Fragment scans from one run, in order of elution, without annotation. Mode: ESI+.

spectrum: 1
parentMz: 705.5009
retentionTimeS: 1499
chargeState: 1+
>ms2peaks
327.079; 23
453.220; 67
579.361; 100
705.502; 74

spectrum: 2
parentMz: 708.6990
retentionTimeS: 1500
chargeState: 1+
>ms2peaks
233.162; 8
454.305; 9
455.297; 10
456.292; 10
580.482; 11
581.395; 75
582.388; 100
583.360; 8
690.662; 19
691.521; 20

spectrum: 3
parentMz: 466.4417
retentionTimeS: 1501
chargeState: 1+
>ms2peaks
465.430; 14
466.357; 5
466.442; 100

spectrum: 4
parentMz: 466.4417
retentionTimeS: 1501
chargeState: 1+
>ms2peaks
327.089; 100
448.312; 36
449.448; 56

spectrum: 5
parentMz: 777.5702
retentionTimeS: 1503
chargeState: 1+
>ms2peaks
185.161; 28
329.190; 22
392.364; 34
404.428; 46
591.519; 23
592.697; 73
610.541; 89
663.601; 28
759.669; 57
760.574; 100

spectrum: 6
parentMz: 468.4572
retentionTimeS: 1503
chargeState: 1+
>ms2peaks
328.082; 1
468.457; 100

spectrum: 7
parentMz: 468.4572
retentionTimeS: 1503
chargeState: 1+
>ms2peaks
283.138; 49
327.209; 67
328.103; 40
450.529; 30
451.393; 100

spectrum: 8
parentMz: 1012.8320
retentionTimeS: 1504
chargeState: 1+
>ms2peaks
249.152; 86
402.118; 25
462.504; 28
703.595; 49
924.819; 25
940.717; 37
977.951; 46
994.801; 24
995.737; 56
1005.288; 100

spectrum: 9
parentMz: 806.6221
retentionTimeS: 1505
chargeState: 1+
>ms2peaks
183.972; 100
185.036; 23
187.161; 12
249.104; 13
275.136; 12
621.708; 15
697.542; 13
702.609; 22
788.813; 29
789.559; 25

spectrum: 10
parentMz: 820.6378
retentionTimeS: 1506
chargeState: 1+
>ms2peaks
235.108; 45
264.272; 47
635.617; 79
640.789; 55
653.525; 67
658.738; 52
716.470; 57
785.898; 49
802.782; 100
803.698; 87

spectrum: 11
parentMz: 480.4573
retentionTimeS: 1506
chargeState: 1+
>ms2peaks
479.445; 24
480.369; 5
480.457; 100
480.559; 1
480.580; 1

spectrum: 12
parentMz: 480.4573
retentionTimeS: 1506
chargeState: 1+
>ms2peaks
463.382; 100

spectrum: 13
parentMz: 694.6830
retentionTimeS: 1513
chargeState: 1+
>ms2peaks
187.174; 15
219.105; 15
419.278; 11
527.576; 19
528.499; 17
559.863; 15
618.837; 24
636.592; 22
676.718; 43
677.630; 100

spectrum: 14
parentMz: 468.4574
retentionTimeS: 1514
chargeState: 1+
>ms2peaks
467.445; 24
468.371; 9
468.457; 100
468.507; 1

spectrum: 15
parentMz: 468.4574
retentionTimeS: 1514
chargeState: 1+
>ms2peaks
283.140; 47
327.996; 15
451.236; 100

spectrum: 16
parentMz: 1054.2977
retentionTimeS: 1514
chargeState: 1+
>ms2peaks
149.045; 78
221.085; 79
225.044; 73
239.096; 62
281.052; 49
285.011; 49
299.062; 100
355.071; 99
356.072; 53
359.030; 73

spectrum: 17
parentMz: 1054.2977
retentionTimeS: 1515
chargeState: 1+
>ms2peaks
149.045; 58
221.085; 56
225.043; 59
239.096; 50
281.052; 36
285.010; 33
299.062; 86
355.071; 100
359.029; 68
415.038; 32

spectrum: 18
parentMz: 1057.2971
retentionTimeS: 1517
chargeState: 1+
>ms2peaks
149.045; 64
221.085; 71
225.043; 63
239.096; 58
299.062; 100
300.064; 51
355.071; 61
356.072; 57
357.069; 52
359.030; 55

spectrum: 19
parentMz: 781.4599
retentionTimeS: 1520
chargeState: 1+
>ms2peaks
317.250; 4
329.232; 4
339.995; 9
389.478; 46
407.303; 100
460.184; 3
614.618; 9
693.453; 3
763.770; 17
764.550; 21

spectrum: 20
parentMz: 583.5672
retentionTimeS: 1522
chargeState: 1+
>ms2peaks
127.914; 28
146.894; 25
148.943; 26
184.074; 44
256.054; 28
340.291; 28
506.820; 29
583.575; 100

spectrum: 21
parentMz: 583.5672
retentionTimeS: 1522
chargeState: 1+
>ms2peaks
201.198; 5
301.229; 5
313.357; 4
416.499; 15
451.370; 7
453.359; 5
457.524; 4
513.537; 6
565.587; 16
583.572; 100

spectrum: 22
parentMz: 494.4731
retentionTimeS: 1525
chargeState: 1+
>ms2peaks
493.461; 29
494.382; 4
494.472; 100
494.526; 1
494.579; 1

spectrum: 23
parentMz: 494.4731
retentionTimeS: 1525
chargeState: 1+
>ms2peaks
439.242; 100

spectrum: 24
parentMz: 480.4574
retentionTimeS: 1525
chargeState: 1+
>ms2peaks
479.445; 23
480.369; 5
480.457; 100
480.512; 1
480.559; 1
480.580; 1

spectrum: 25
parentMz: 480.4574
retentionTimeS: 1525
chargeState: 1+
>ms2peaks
462.267; 42
463.439; 100

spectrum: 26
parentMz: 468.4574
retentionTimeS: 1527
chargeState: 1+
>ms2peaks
467.445; 20
468.193; 1
468.370; 10
468.457; 100

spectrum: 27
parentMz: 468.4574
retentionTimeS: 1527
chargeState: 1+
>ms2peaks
283.202; 54
451.301; 100

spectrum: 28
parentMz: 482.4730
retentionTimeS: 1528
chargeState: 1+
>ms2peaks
481.360; 1
481.461; 32
482.306; 1
482.383; 8
482.473; 100

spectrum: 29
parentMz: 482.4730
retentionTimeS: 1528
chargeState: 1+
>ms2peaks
283.167; 87
464.449; 45
465.419; 100

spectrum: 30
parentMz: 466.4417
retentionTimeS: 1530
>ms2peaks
465.429; 12
466.356; 7
466.441; 100

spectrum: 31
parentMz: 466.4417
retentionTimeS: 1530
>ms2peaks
285.192; 38
438.520; 37
448.500; 48
449.429; 100

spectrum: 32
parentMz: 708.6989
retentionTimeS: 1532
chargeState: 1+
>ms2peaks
201.199; 21
382.438; 19
488.503; 17
571.488; 14
581.382; 28
582.349; 100
596.362; 24
632.730; 45
650.593; 27
691.206; 59

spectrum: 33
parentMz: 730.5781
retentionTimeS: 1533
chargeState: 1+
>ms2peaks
201.194; 22
247.156; 30
255.268; 23
279.194; 23
398.390; 20
465.363; 20
563.601; 26
597.561; 26
712.703; 100
713.701; 95

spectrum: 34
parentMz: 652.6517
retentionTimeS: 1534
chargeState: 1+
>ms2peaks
251.173; 5
286.279; 4
373.296; 2
387.391; 6
486.542; 4
503.424; 4
594.781; 3
634.653; 100
635.539; 16
652.650; 22

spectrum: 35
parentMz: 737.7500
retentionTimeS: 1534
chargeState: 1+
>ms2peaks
345.322; 24
451.732; 35
570.525; 100
571.607; 29
632.749; 50
650.707; 61
679.666; 32
702.547; 56
719.582; 34
720.633; 27

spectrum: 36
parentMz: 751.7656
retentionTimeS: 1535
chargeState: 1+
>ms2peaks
184.190; 23
391.458; 23
392.393; 24
393.364; 18
426.255; 18
432.441; 38
584.608; 70
716.629; 22
733.611; 21
734.553; 100

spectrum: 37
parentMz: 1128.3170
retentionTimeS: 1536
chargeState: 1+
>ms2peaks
149.045; 74
221.085; 72
225.043; 75
239.096; 64
281.052; 41
285.010; 44
299.063; 99
355.071; 100
356.071; 48
359.030; 84

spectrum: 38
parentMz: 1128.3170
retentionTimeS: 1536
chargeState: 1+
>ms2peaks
149.045; 62
221.085; 66
225.044; 68
239.096; 63
281.052; 41
285.011; 39
299.062; 89
341.018; 33
355.071; 100
359.029; 90

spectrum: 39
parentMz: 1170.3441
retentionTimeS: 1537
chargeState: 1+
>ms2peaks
408.153; 73
476.493; 71
588.465; 94
659.357; 89
914.487; 56
1004.772; 59
1045.527; 73
1112.040; 80
1112.896; 58
1152.768; 100

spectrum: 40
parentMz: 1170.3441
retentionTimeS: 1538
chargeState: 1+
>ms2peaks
295.147; 32
445.120; 64
488.783; 22
626.659; 34
847.646; 27
851.701; 47
859.614; 22
915.081; 29
1111.627; 53
1151.961; 100

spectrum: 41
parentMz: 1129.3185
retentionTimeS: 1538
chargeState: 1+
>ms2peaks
149.045; 94
221.085; 82
225.043; 93
239.096; 69
299.062; 100
300.063; 46
355.070; 78
356.071; 57
359.029; 78
360.030; 47

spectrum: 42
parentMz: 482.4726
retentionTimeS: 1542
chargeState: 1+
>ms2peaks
481.461; 28
482.305; 1
482.376; 9
482.473; 100
482.528; 1
482.574; 1

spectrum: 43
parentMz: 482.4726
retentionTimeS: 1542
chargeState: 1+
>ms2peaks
283.197; 3
464.766; 2
465.412; 6
482.478; 100

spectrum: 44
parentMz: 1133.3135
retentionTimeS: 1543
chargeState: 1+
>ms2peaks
355.045; 69
356.065; 57
357.063; 55
358.107; 42
428.992; 58
430.056; 59
431.066; 100
432.011; 45
432.983; 44
505.130; 55

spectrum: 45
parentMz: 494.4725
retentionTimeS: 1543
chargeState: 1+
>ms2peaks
493.361; 1
493.461; 27
494.382; 5
494.473; 100
494.582; 1
494.602; 1

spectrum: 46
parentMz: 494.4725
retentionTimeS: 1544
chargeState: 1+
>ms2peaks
439.223; 100
476.436; 12

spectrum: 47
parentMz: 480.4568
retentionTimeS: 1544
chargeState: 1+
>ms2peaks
479.445; 20
480.369; 5
480.457; 100

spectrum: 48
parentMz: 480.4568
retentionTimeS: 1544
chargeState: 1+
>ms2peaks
462.277; 88
463.253; 100

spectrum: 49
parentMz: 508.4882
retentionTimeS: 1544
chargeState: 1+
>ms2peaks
507.369; 1
507.476; 34
508.396; 4
508.488; 100
508.599; 1

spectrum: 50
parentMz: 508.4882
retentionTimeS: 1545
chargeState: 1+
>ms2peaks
490.456; 91
491.374; 100

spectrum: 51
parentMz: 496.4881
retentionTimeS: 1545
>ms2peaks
495.384; 1
495.476; 40
496.272; 1
496.396; 8
496.488; 100

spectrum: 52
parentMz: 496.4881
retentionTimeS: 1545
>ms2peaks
283.095; 3
439.367; 1
440.261; 4
441.390; 1
478.335; 1
479.478; 4
496.493; 100

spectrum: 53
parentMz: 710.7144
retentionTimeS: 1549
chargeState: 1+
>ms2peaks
187.082; 67
311.264; 80
411.479; 46
445.372; 44
543.492; 70
583.427; 41
584.278; 100
652.682; 49
692.596; 47
693.572; 72

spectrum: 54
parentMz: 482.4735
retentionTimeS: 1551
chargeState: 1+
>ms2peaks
481.461; 26
482.310; 1
482.332; 1
482.383; 10
482.473; 100

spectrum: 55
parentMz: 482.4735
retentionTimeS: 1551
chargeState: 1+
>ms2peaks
283.088; 50
464.543; 12
465.329; 100

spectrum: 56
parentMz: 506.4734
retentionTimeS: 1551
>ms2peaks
505.461; 24
506.383; 3
506.473; 100
506.584; 1

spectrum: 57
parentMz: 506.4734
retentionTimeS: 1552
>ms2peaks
407.361; 34
488.386; 100
497.145; 48

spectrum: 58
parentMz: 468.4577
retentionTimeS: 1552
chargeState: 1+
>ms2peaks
467.445; 17
468.370; 10
468.457; 100
468.512; 1
468.540; 2

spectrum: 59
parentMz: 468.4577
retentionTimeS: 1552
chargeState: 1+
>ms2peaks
283.116; 63
328.347; 14
342.999; 73
426.199; 12
450.075; 8
450.816; 10
451.446; 100

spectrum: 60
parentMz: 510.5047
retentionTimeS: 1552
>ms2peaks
509.400; 1
509.492; 41
509.545; 1
510.410; 9
510.503; 100
510.561; 1
510.598; 1

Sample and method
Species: Homo sapiens
Acquired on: LTQ Orbitrap Velos
Study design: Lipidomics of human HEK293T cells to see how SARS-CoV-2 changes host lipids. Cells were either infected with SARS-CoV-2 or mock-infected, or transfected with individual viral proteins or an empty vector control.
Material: cells
Strain: HEK293T-ACE2
Treatment: SARS-CoV-2 infection (USA-WA1/2020)
Dataset: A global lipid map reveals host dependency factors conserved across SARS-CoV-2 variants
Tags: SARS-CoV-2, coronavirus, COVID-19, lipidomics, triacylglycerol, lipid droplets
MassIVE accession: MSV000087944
